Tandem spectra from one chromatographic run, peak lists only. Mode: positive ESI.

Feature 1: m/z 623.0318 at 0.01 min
331.9537|124; 393.9702|188
413.9760|125; 415.9723|139
455.9869|201; 475.9943|223
477.9897|379; 540.0062|975
558.0168|330; 623.0323|999

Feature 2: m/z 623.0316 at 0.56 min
393.9699|212; 413.9764|152
415.9729|138; 455.9866|201
475.9943|236; 477.9885|381
540.0051|999; 541.0090|117
558.0161|352; 623.0325|902

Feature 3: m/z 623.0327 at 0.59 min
393.9714|199; 413.9772|129
415.9734|125; 455.9881|201
475.9922|209; 477.9893|369
540.0051|999; 541.0084|112
558.0176|335; 623.0320|920

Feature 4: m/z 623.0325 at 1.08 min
331.9537|119; 393.9692|237
413.9765|156; 415.9713|152
455.9869|217; 475.9920|217
477.9891|421; 540.0050|996
558.0168|318; 623.0315|999

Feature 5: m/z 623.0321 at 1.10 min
393.9687|237; 413.9757|154
415.9726|139; 455.9877|207
475.9925|219; 477.9884|405
540.0060|999; 541.0085|133
558.0166|377; 623.0314|953

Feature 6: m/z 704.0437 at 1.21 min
185.0439|50; 350.0970|50
484.8211|50; 602.0197|159
607.2133|72; 644.0131|999
645.0070|274

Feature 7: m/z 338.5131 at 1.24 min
104.0543|144; 110.0730|999
120.0840|179; 129.1044|161
147.1155|208; 217.1361|443
226.1539|353; 244.1668|945
245.1706|165; 266.1638|216

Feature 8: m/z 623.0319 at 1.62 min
393.9684|244; 413.9760|171
415.9719|145; 455.9872|195
475.9944|236; 477.9896|376
540.0063|999; 541.0088|128
558.0164|310; 623.0322|979

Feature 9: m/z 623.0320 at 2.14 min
393.9700|253; 413.9770|167
415.9723|148; 455.9865|193
475.9916|246; 477.9890|368
540.0059|985; 541.0077|126
558.0164|353; 623.0322|999

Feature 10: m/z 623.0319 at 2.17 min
393.9701|203; 413.9769|152
415.9727|150; 455.9861|217
475.9917|232; 477.9881|414
540.0059|999; 541.0081|127
558.0162|353; 623.0317|985

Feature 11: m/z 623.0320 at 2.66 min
393.9696|212; 413.9766|151
415.9719|133; 455.9866|185
475.9927|217; 477.9889|395
540.0055|999; 541.0095|125
558.0159|335; 623.0317|912

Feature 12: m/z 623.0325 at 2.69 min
393.9698|242; 413.9785|153
415.9725|175; 455.9870|217
475.9937|225; 477.9886|383
540.0063|999; 541.0075|132
558.0175|320; 623.0329|977

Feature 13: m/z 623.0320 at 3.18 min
331.9529|106; 393.9694|237
413.9759|137; 415.9715|159
455.9876|207; 475.9943|243
477.9880|429; 540.0060|947
558.0156|388; 623.0317|999

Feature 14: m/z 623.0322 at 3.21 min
393.9692|249; 413.9770|153
415.9729|119; 455.9864|188
475.9931|213; 477.9883|429
540.0064|987; 541.0080|133
558.0166|338; 623.0313|999

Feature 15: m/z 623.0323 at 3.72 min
393.9702|235; 413.9771|130
415.9721|151; 455.9873|185
475.9926|230; 477.9884|361
540.0059|999; 541.0089|118
558.0167|352; 623.0316|899

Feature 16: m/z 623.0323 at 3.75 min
393.9695|235; 413.9766|152
415.9718|148; 455.9877|182
475.9932|244; 477.9896|412
540.0059|999; 541.0110|131
558.0157|343; 623.0314|927

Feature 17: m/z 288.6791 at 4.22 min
110.0736|808; 111.0702|71
116.0751|192; 178.1325|226
203.9721|67; 218.1268|84
223.1570|999; 224.1614|114
234.9891|81; 251.1502|385

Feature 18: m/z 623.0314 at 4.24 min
331.9546|125; 393.9685|223
413.9783|142; 415.9735|170
455.9872|204; 475.9943|217
477.9886|451; 540.0059|958
558.0172|352; 623.0314|999

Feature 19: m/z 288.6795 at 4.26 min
110.0728|951; 111.0757|101
116.0714|328; 178.1348|355
179.1369|46; 206.1287|86
223.1555|999; 224.1591|141
251.1504|654; 252.1492|49

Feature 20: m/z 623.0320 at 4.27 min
331.9536|128; 393.9710|216
413.9757|159; 415.9709|156
455.9870|219; 475.9954|225
477.9900|383; 540.0065|999
558.0171|315; 623.0319|942

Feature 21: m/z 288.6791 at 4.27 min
110.0724|693; 116.0724|322
138.0692|62; 178.1346|308
206.1273|79; 223.1561|999
224.1574|168; 234.1240|47
251.1501|563; 252.1523|99

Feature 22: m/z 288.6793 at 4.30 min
110.0729|802; 116.0723|348
138.0688|60; 178.1349|356
183.1503|78; 206.1271|49
223.1557|999; 224.1553|114
251.1515|581; 252.1544|73

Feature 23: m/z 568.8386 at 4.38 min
133.0624|64; 213.0859|106
226.1185|153; 230.1153|999
231.1139|97; 339.2021|125
340.2025|35; 371.1853|37
468.2395|182; 469.2501|51

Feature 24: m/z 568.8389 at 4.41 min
129.1046|68; 133.0610|46
183.1492|45; 213.0856|45
226.1193|127; 230.1135|999
231.1142|127; 339.2012|74
468.2432|134; 469.2528|49

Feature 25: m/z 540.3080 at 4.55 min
155.1190|115; 183.1183|118
200.1403|571; 215.1400|999
228.1352|191; 308.1947|121
316.1799|127; 391.2238|113
409.2492|161; 537.3095|166

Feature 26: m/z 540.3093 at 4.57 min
183.1127|109; 200.1401|811
201.1447|132; 215.1385|999
216.1432|246; 228.1395|125
308.1956|241; 312.1890|125
391.2365|102; 409.2449|129

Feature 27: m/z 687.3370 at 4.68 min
171.0775|82; 212.1059|169
217.0837|199; 229.1529|999
230.1201|88; 288.1194|123
440.2490|178; 534.2309|109
622.0300|83; 623.0376|92

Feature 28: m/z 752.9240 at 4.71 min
173.1295|177; 215.1396|999
226.1198|152; 340.1622|134
453.2462|180; 454.2414|139
622.0302|160; 636.3515|138
638.3508|195; 653.3613|366

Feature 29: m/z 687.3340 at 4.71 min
189.0826|84; 212.1042|236
217.0858|216; 229.1545|999
230.1577|217; 288.1221|133
350.1312|84; 440.2545|126
441.2555|101; 534.2241|160

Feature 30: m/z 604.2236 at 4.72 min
130.0621|153; 183.0894|68
184.0768|373; 218.1318|61
229.0972|999; 230.1107|116
237.0977|72; 255.1155|88
259.0904|137; 277.1078|78

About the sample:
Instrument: maXis
Study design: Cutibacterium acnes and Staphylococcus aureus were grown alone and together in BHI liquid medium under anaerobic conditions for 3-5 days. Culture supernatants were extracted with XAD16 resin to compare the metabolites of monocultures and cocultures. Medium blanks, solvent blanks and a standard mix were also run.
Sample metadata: run type: blank; method: C18 reversed phase, ESI positive, maXis Q-TOF
Project: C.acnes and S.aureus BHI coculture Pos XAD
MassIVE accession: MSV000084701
